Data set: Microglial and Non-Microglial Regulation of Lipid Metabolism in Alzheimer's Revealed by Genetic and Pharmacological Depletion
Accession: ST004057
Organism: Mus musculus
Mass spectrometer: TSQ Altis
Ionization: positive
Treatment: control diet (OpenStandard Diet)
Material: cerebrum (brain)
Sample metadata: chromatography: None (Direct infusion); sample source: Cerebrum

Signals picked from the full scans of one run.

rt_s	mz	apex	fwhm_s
4	733.5	8.4e5	10
6	627.6	2.9e5	14
6	913.8	2.8e5	8
7	552.9	3.2e5	7
9	672.9	4.4e5	7
10	572.6	3.5e5	6
10	618.9	2.8e5	5
11	913.9	3.1e5	3
23	662.5	3.3e5	4
26	724.5	3.1e5	4
30	694.5	6.8e5	4
31	806.6	7.5e5	4
31	583.4	2.7e5	4
32	794.6	1.2e6	4
33	770.5	4.0e5	4
35	798.5	9.5e5	4
36	547.4	3.2e5	4
36	631.5	2.8e5	5
37	817.6	7.4e5	6
38	793.6	4.4e5	4
39	685.3	3.2e5	4
40	801.5	4.3e5	4
40	799.6	3.8e5	4
40	800.6	3.2e5	4
41	796.6	3.4e5	4
41	613.4	3.0e5	4
42	806.6	2.9e5	6
42	575.4	2.7e5	4
43	745.6	3.7e5	4
43	744.7	2.8e5	4
45	548.4	3.0e5	4
45	547.4	2.9e5	4
46	682.5	5.4e5	4
46	685.3	3.8e5	4
47	760.3	2.9e5	5
50	776.6	3.4e5	5
52	815.6	3.1e5	18
57	629.6	6.0e5	247
57	774.6	5.3e5	4
301	663.7	3.3e5	246
